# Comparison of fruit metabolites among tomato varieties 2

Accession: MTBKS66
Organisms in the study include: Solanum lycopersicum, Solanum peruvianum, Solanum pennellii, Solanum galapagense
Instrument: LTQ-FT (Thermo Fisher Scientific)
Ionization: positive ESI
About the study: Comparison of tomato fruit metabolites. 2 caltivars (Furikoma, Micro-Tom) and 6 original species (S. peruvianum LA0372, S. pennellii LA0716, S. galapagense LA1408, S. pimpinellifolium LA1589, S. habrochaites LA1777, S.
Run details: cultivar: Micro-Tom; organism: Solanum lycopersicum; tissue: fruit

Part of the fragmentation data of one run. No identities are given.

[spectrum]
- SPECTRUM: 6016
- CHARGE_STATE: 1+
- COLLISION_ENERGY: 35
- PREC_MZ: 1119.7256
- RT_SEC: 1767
957.0518, int 100
662.0844, int 85
794.3843, int 78
795.4667, int 73
1007.7058, int 65
987.5222, int 39
779.3105, int 34
1101.6859, int 29
671.3818, int 26
1045.8525, int 14

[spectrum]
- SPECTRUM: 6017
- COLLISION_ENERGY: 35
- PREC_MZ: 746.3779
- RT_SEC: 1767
584.2848, int 100
566.2867, int 23
728.3890, int 7
710.2198, int 1
548.4258, int 1
463.3022, int 1

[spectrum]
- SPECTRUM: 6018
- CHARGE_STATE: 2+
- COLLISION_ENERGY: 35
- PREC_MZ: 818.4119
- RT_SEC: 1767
786.3422, int 100
680.0480, int 78
736.3008, int 61
777.8216, int 59
787.0037, int 57
1164.5089, int 54
736.9526, int 41
1165.5924, int 33
744.4393, int 30
666.1218, int 27

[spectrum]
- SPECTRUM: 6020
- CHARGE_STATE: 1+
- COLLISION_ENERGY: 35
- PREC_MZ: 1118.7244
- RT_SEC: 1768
977.9150, int 100
666.4366, int 69
664.4430, int 66
956.5621, int 47
486.2503, int 36
1087.4811, int 21
878.6023, int 13

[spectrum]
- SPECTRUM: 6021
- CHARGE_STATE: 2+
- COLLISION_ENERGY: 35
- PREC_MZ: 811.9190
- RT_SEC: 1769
737.5526, int 100
736.8746, int 69
680.9430, int 61
788.9797, int 35
680.1707, int 29
1166.5419, int 18
723.5429, int 15
794.1507, int 15
1223.4991, int 12
1165.4432, int 11

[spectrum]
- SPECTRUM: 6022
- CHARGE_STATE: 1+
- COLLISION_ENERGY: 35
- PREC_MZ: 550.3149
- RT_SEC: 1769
184.0849, int 100
532.2682, int 52
473.1641, int 4
514.3866, int 1
450.2614, int 1

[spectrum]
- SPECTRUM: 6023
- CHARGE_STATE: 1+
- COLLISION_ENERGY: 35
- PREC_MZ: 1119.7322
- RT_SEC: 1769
1021.2307, int 100
957.2950, int 94
911.5261, int 84
923.4698, int 69
1101.3827, int 55
795.2030, int 53
1083.6956, int 45
777.2124, int 41
1062.8354, int 37
1037.7283, int 36

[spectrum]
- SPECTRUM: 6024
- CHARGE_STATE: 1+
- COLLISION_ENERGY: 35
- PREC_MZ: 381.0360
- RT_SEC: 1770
312.9407, int 100
311.9302, int 29

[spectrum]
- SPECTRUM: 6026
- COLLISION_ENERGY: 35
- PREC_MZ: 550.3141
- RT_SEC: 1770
184.1032, int 100
532.3451, int 48
473.1597, int 3

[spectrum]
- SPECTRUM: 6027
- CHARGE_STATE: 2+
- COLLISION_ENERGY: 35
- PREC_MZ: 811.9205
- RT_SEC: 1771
737.5078, int 100
680.5875, int 66
736.7789, int 45
788.9606, int 28
1166.5354, int 16
723.1750, int 16
681.4374, int 12
1165.5054, int 9
793.9523, int 9
666.7408, int 9

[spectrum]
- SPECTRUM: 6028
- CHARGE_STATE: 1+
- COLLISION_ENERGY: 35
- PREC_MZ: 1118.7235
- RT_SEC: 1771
721.4295, int 100
794.1686, int 76
818.2191, int 69
956.3151, int 56
782.5148, int 53
986.4811, int 49
921.3718, int 29

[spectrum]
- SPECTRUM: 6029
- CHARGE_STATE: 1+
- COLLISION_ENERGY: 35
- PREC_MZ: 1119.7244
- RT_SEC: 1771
777.3185, int 100
486.0688, int 90
957.3704, int 63
800.6371, int 52
671.4149, int 35
606.0857, int 17
759.3624, int 17
794.5497, int 15

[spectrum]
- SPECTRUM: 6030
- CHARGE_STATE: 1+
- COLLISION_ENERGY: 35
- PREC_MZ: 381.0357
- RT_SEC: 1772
313.0143, int 100
311.9930, int 30

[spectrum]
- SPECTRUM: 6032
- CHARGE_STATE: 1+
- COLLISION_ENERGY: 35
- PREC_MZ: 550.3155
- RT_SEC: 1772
184.0778, int 100
532.3243, int 42
473.3469, int 3

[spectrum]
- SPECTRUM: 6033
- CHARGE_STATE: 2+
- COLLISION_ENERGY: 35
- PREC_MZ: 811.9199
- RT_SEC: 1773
737.4538, int 100
680.9473, int 49
736.6437, int 30
788.9940, int 26
680.1744, int 24
794.2214, int 15
723.5048, int 15
1166.5560, int 14
1165.5974, int 12
667.0512, int 10

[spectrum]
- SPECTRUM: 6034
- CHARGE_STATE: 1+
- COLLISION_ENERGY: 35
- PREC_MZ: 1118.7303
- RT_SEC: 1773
1100.3744, int 100
850.2843, int 72
939.7001, int 35
1020.7111, int 26
1101.1028, int 16
486.4076, int 14
776.1834, int 9

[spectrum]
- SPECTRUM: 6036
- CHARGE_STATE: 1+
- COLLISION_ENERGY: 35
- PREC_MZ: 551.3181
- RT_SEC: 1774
184.1020, int 100
533.3886, int 33
532.3486, int 18
185.1647, int 14
262.1532, int 9
389.0464, int 5
324.2766, int 4
542.1099, int 3
473.2295, int 3
389.7304, int 3

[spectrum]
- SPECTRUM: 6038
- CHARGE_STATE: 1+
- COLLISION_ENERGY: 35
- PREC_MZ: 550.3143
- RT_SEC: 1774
184.0988, int 100
532.2960, int 47
473.1874, int 2

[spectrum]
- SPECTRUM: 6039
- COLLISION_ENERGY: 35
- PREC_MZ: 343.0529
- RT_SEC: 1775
310.9997, int 100
151.0403, int 56
267.9890, int 42
226.0927, int 24
325.3808, int 5
192.1380, int 4
251.1747, int 3
209.0964, int 3
235.9952, int 2
308.9931, int 1

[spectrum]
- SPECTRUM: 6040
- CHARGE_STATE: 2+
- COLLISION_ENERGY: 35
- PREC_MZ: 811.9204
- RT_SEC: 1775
737.5638, int 100
736.8918, int 65
680.9631, int 58
788.8547, int 31
680.1810, int 29
1166.5388, int 17
723.2462, int 16
1165.6194, int 15
666.7617, int 15
794.1743, int 15

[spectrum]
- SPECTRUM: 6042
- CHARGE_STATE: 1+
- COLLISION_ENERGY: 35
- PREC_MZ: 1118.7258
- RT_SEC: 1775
1100.5187, int 100
1099.7383, int 69
1042.2871, int 65
1061.3123, int 50
956.0454, int 45
1098.6843, int 38
1036.1414, int 26

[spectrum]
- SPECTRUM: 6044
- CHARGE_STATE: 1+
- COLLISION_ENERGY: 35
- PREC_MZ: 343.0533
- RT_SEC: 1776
310.9637, int 100
151.0103, int 54
268.0882, int 39
226.0341, int 23
192.2154, int 3
251.0479, int 3
325.2665, int 2
209.1338, int 2
236.0486, int 2
277.0551, int 1

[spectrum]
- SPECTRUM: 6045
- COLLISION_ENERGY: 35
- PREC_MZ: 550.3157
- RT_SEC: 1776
184.0992, int 100
532.2735, int 44
514.4959, int 2
473.2628, int 1

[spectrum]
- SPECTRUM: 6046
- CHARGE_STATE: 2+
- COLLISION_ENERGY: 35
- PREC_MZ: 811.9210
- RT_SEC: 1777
737.4383, int 100
680.9399, int 40
736.6502, int 33
788.9789, int 23
680.1481, int 22
1166.5000, int 14
723.5961, int 13
1165.5002, int 11
667.0218, int 10
666.2641, int 9

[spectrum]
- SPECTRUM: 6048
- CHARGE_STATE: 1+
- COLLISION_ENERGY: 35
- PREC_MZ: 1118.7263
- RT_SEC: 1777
986.9956, int 100
795.3837, int 79
956.2653, int 72
1013.1670, int 49
815.9012, int 41
761.2919, int 38
542.3893, int 34
797.2974, int 27
776.0820, int 26

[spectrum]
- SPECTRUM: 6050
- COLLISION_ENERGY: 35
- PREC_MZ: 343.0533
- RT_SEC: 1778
310.9639, int 100
151.0476, int 52
268.0062, int 43
226.0526, int 26
192.1481, int 4
209.2076, int 3
250.9449, int 2
236.0913, int 2
325.2389, int 2
308.9230, int 1

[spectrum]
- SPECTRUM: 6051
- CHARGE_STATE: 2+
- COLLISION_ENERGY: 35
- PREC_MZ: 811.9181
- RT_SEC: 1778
737.5339, int 100
736.8340, int 66
680.9269, int 54
680.1374, int 28
788.7932, int 23
666.5803, int 20
1166.5688, int 20
1165.5825, int 17
723.5147, int 16
794.3820, int 8

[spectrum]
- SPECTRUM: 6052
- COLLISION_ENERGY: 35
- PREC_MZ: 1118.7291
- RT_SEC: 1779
517.1723, int 100
794.1748, int 82
637.4673, int 73
691.3579, int 60
994.9131, int 55
673.0145, int 44
610.2401, int 38
908.1191, int 20
746.3754, int 13

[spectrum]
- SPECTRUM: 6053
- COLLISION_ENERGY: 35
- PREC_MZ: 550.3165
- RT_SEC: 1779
184.0717, int 100
532.2838, int 49

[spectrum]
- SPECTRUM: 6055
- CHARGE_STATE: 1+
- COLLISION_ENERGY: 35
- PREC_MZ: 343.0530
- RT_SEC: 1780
311.0121, int 100
151.1157, int 53
268.0415, int 40
226.1265, int 27
192.1121, int 3
251.0645, int 3
236.0824, int 3
209.1364, int 2
309.1479, int 1
325.3516, int 1
